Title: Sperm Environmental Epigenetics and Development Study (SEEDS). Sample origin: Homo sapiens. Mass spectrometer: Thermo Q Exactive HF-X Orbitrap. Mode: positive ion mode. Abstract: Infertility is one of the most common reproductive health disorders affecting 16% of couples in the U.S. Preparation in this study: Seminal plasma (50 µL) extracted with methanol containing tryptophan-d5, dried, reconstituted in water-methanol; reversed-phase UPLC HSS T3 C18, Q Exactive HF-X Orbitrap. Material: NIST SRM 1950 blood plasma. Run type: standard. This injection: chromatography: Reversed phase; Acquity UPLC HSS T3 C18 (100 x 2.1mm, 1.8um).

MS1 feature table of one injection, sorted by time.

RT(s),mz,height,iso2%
97,81.0336,1.6e5,-
97,123.0035,1.6e5,-
97,181.0021,1.5e5,-
97,217.1047,1.5e5,-
97,93.0911,1.5e5,-
97,155.0704,1.3e5,-
98,206.0483,4.2e5,-
98,282.0507,2.1e5,-
98,168.9805,1.9e5,-
98,104.9747,1.5e5,-
98,149.9976,1.3e5,-
100,143.0542,2.5e5,-
100,107.0009,1.5e5,-
101,88.9526,4.8e5,-
101,123.0140,1.8e5,-
101,73.0469,1.6e5,-
103,149.9612,1.0e7,-
103,116.9860,5.9e6,-
103,172.9926,2.8e6,-
103,130.9820,1.4e6,-
103,200.1283,1.3e6,-
103,191.0552,4.6e5,-
103,99.0034,2.1e5,-
103,119.0218,1.9e5,-
103,104.9483,1.1e5,-
104,267.0588,5.4e6,-
104,245.0769,2.5e6,-
104,108.9584,2.2e6,-
104,100.0758,9.1e5,-
104,158.9769,5.6e5,-
104,171.0266,3.1e5,-
104,96.0444,2.7e5,-
104,160.0970,2.2e5,-
106,118.9428,9.0e6,-
106,134.1177,6.2e6,-
106,113.0577,1.4e6,-
106,175.0280,6.8e5,-
106,147.9659,6.7e5,-
106,127.1232,5.5e5,-
106,202.1188,4.6e5,-
106,120.9791,2.7e5,-
106,146.9946,2.4e5,-
106,205.0120,1.8e5,-
106,124.9534,1.8e5,-
106,213.9592,1.6e5,-
106,128.0820,1.5e5,-
106,102.9724,1.5e5,-
106,122.0966,1.4e5,-
106,129.9859,1.3e5,-
107,225.0430,2.0e6,-
107,245.9490,4.3e5,-
107,195.9666,3.7e5,-
107,152.0707,3.5e5,-
107,152.9976,3.4e5,-
107,229.0017,2.8e5,-
107,127.1119,2.0e5,-
107,208.0640,1.9e5,-
107,104.9663,1.4e5,-
109,176.0660,3.9e6,-
109,262.0380,1.1e6,-
109,115.0755,9.6e5,-
109,85.0649,6.8e5,-
109,140.9492,4.5e5,-
109,139.0391,3.5e5,-
109,171.9964,3.2e5,-
109,280.0920,2.5e5,-
109,183.9124,2.0e5,-
109,108.0445,1.7e5,-
109,141.0544,1.7e5,-
109,241.9176,1.7e5,-
109,137.9567,1.6e5,-
109,122.0601,1.5e5,-
110,87.0441,3.9e6,-
110,153.0657,1.7e5,-
110,139.0504,1.6e5,-
112,245.0633,1.7e6,-
112,159.0290,1.5e6,-
112,143.0020,9.0e5,-
112,199.0082,8.4e5,-
112,193.9874,8.2e5,-
112,158.9741,4.5e5,-
112,167.0299,4.3e5,-
112,129.1389,1.2e5,-
113,154.0477,7.4e6,-
113,105.0548,6.4e6,-
113,207.0177,4.3e6,-
113,132.0658,3.0e6,-
113,203.9717,2.8e6,-
113,221.9823,2.6e6,-
113,101.0599,1.5e6,-
113,235.9979,1.5e6,-
113,88.0475,1.4e6,-
113,213.0238,1.3e6,-
113,130.9820,1.2e6,-
113,217.9876,1.2e6,-
113,119.0705,1.0e6,-
113,175.9769,6.5e5,-
113,193.0290,5.5e5,-
113,191.0003,5.4e5,-
113,171.0133,2.1e5,-
113,144.9585,1.7e5,-
115,116.9664,4.8e5,-
115,161.0963,1.4e5,-
116,115.1119,4.3e5,-
116,152.0706,3.6e5,-
116,89.9400,3.4e5,-
116,91.0575,2.9e5,-
116,119.9433,2.5e5,-
116,117.9459,2.4e5,-
116,227.0398,2.1e5,-
116,369.3517,1.8e5,-
116,80.9479,1.6e5,-
116,127.0868,1.6e5,-
117,133.0990,4.9e6,-
117,176.0659,4.8e6,-
117,136.0217,5.1e5,-
117,207.0322,4.1e5,-
117,134.9870,4.1e5,-
117,301.1423,3.0e5,-
117,88.0839,2.9e5,-
117,226.0602,2.8e5,-
117,125.0599,2.2e5,-
117,143.0818,2.1e5,-
117,138.9575,1.9e5,-
117,159.9460,1.8e5,-
117,143.1068,1.7e5,-
117,166.0864,1.6e5,-
117,202.9639,1.5e5,-
117,162.0762,1.4e5,-
117,122.9852,1.4e5,-
117,105.0700,1.4e5,-
117,85.0479,1.4e5,-
119,309.0267,8.4e5,-
119,145.9976,2.8e5,-
119,146.0531,2.0e5,-
119,178.9567,1.8e5,-
119,156.0657,1.6e5,-
119,223.0573,1.6e5,-
119,117.1024,1.3e5,-
120,138.9916,6.7e5,-
120,126.9984,1.3e5,-
120,259.9647,1.2e5,-
120,104.0344,1.2e5,-
122,92.0424,1.7e5,-
123,127.0368,7.6e6,-
123,204.9795,3.9e6,-
123,189.0072,3.4e6,-
123,149.0188,1.5e6,-
123,105.0548,1.2e6,-
123,207.0178,8.7e5,-
123,217.9879,1.4e5,-
125,104.1071,1.0e7,-
125,149.9612,9.7e6,-
125,118.9428,9.2e6,-
125,125.9612,1.4e6,-
125,130.9821,1.3e6,-
125,86.0601,1.1e6,-
125,97.0077,1.1e6,-
125,138.9915,7.4e5,-
125,108.0423,6.6e5,-
125,184.9695,2.6e5,-
125,178.9751,1.8e5,-
125,128.9867,1.4e5,-
125,223.0586,1.3e5,-
125,139.0504,1.3e5,-
125,106.0042,1.3e5,-
126,167.0313,3.2e5,-
126,89.9626,2.9e5,-
126,155.0704,1.2e5,-
128,107.0009,1.3e5,-
131,177.1024,6.2e6,-
131,90.9478,5.2e6,-
131,172.9926,2.8e6,-
131,164.9483,2.5e6,-
131,130.9654,2.0e6,-
131,135.9456,1.7e6,-
131,127.0391,1.6e6,-
131,199.0844,1.3e6,-
131,130.9820,1.3e6,-
131,146.9377,1.0e6,-
131,113.0576,1.0e6,-
131,107.9506,1.0e6,-
131,213.9228,9.1e5,-
131,113.0191,8.2e5,-
131,134.9580,7.9e5,-
131,141.0140,7.2e5,-
131,106.9632,5.5e5,-
131,147.9573,5.2e5,-
131,124.9739,5.0e5,-
131,191.0002,4.8e5,-
131,135.9565,3.7e5,-
131,217.9541,3.1e5,-
131,203.9385,2.3e5,-
131,188.9884,2.3e5,-
131,150.9652,2.2e5,-
131,174.9852,1.8e5,-
131,162.9529,1.7e5,-
131,248.9006,1.6e5,-
131,183.9123,1.5e5,-
131,93.9561,1.3e5,-
131,209.9279,1.2e5,-
131,82.0733,1.2e5,-
131,133.9502,1.1e5,-
131,141.0548,1.1e5,-
132,218.1388,8.8e6,-
132,148.9760,3.4e6,-
132,227.9384,1.6e6,-
132,153.9561,1.1e6,-
132,105.0034,9.6e5,-
132,166.9866,4.4e5,-
132,231.9333,3.6e5,-
132,193.0020,2.9e5,-
132,137.0598,2.3e5,-
132,157.0474,1.9e5,-
132,140.0341,1.0e5,-
134,129.0660,3.4e6,-
134,159.0654,1.4e5,-
137,204.9795,9.7e6,-
137,127.0368,7.6e6,-
137,149.0188,5.6e6,-
137,207.0177,4.8e6,-
137,221.9822,1.3e6,-
137,235.9978,1.1e6,-
137,107.0524,1.1e6,-
137,158.9741,8.6e5,-
137,221.0334,6.9e5,-
137,222.9901,5.8e5,-
137,130.9792,5.3e5,-
137,189.9925,5.3e5,-
137,241.1547,4.5e5,-
137,208.9589,3.3e5,-
137,185.0292,3.2e5,-
137,199.0082,2.7e5,-
137,179.0002,1.2e5,-
137,195.0993,1.1e5,-
139,127.0504,4.4e5,-
139,223.0694,1.9e5,-
139,107.9731,1.5e5,-
139,108.0444,1.3e5,-
140,143.0704,1.5e5,-
140,121.0286,1.4e5,-
140,208.9593,1.3e5,-
142,116.9860,7.6e6,-
142,96.0445,3.3e5,-
145,134.9966,6.8e6,-
145,172.9925,1.9e6,-
145,126.0551,7.4e5,-
145,187.0579,6.2e5,-
145,193.0022,3.2e5,-
145,93.9560,1.3e5,-
145,182.9903,1.1e5,-
146,179.0228,6.9e5,-
146,161.0963,1.4e5,-
146,188.0081,1.3e5,-
146,129.1388,1.3e5,-
148,116.9860,1.0e7,-
148,158.0813,1.3e5,-
149,154.0476,4.4e6,-
149,150.9726,1.5e5,-
149,102.9723,1.5e5,-
149,181.0492,1.1e5,-
152,157.0837,1.4e6,-
152,160.0759,5.9e5,-
152,118.1252,1.9e5,-
154,134.1177,1.1e7,-
154,118.9428,5.2e6,-
154,168.0633,2.6e6,-
154,178.9639,1.9e6,-
154,121.0078,9.3e5,-
154,146.0814,8.6e5,-
154,151.9695,4.5e5,-
154,189.0008,3.3e5,-
154,144.0014,2.4e5,-
154,223.0701,1.5e5,-
154,109.0650,1.1e5,-
155,120.9810,1.1e7,-
155,154.0500,1.3e6,-
155,139.0183,9.4e5,-
155,113.0234,6.1e5,-
155,137.9612,5.1e5,-
155,255.9333,1.0e5,-
157,192.9724,2.5e5,-
157,161.0963,1.2e5,-
157,126.9870,1.1e5,-
158,134.9966,9.9e6,-
158,173.0786,3.7e6,-
158,176.9846,2.3e6,-
158,90.9768,1.7e6,-
158,172.9926,1.4e6,-
158,294.1547,5.2e5,-
158,276.1443,4.1e5,-
158,127.0503,3.6e5,-
158,137.0596,2.3e5,-
158,199.9436,2.3e5,-
158,122.0602,1.7e5,-
158,104.9483,1.5e5,-
158,121.0722,1.1e5,-
160,111.0234,1.9e6,-
160,133.9589,5.1e5,-
160,134.9587,4.6e5,-
160,82.0264,2.2e5,-
160,158.0966,1.1e5,-
161,164.0542,3.7e5,-
163,162.0585,9.5e6,-
163,145.0320,1.9e6,-
163,158.1177,1.0e5,-
164,153.0072,5.6e5,-
164,160.1334,2.1e5,-
164,109.9672,1.1e5,-
164,156.9625,1.1e5,-
166,181.9873,4.3e6,-
166,153.1276,4.0e6,-
166,161.0122,2.9e6,-
166,122.9740,2.5e6,-
166,148.9738,1.2e6,-
166,153.9925,8.5e5,-
166,126.0551,7.6e5,-
166,154.9648,7.3e5,-
166,130.9820,6.4e5,-
166,163.0028,2.7e5,-
166,128.0456,2.7e5,-
166,481.8906,2.1e5,-
166,139.0480,1.8e5,-
166,282.0507,1.5e5,-
166,248.9006,1.3e5,-
166,176.9687,1.2e5,-
166,129.1024,1.1e5,-
166,148.0395,1.1e5,-
167,194.1178,5.7e5,-
167,121.0166,1.6e5,-
169,155.0817,7.7e5,-
169,181.0496,1.9e5,-
171,157.0473,2.4e5,-
172,150.9725,1.4e5,-
174,139.0367,8.7e6,-
174,104.9635,6.1e6,-
174,99.0442,5.0e6,-
174,155.0316,1.5e6,-
174,102.1279,1.5e6,-
174,126.0551,7.0e5,-
174,167.0133,4.7e5,-
174,179.9920,2.5e5,-
174,164.9884,1.6e5,-
174,160.9602,1.4e5,-
174,182.9902,1.3e5,-
174,109.0650,1.1e5,-
174,147.0140,1.1e5,-
175,169.0473,4.6e6,-
175,116.1435,3.3e5,-
175,102.9722,1.6e5,-
175,369.3517,1.1e5,-
177,122.9296,1.3e5,-
178,187.0401,7.4e5,-
181,192.0656,5.2e6,-
181,94.0652,3.1e6,-
181,136.0758,2.9e6,-
181,146.0602,1.8e6,-
181,135.9819,5.6e5,-
181,210.1126,1.4e5,-
181,108.0430,1.4e5,-
181,156.1020,1.3e5,-
181,75.0999,1.2e5,-
183,187.0578,3.2e6,-
183,143.0699,1.9e5,-
183,115.0868,1.5e5,-
183,128.0820,1.4e5,-
183,117.1024,1.4e5,-
183,182.9904,1.3e5,-
183,102.9477,1.3e5,-
183,165.0524,1.2e5,-
184,101.0598,1.8e6,-
184,141.0524,1.3e6,-
184,140.9526,1.7e5,-
184,93.0911,1.2e5,-
186,161.0186,2.0e6,-
186,130.9820,4.3e5,-
186,163.9804,2.1e5,-
186,139.0504,2.0e5,-
186,125.0594,1.3e5,-
186,134.0715,1.1e5,-
187,117.9349,2.0e5,-
189,149.0123,8.1e6,-
189,166.0476,3.4e5,-
189,197.0059,1.8e5,-
189,241.0379,1.4e5,-
190,152.0706,7.7e6,-
190,127.0504,1.4e6,-
190,120.0199,1.6e5,-
190,161.0963,1.3e5,-
190,124.0735,1.3e5,-
192,110.0602,2.7e6,-
192,130.9631,1.3e6,-
192,127.0733,7.1e5,-
192,126.0551,7.0e5,-
192,158.0171,6.2e5,-
192,166.0500,5.5e5,-
192,160.0132,4.4e5,-
192,152.0684,3.4e5,-
192,108.0436,2.8e5,-
192,137.0597,2.0e5,-
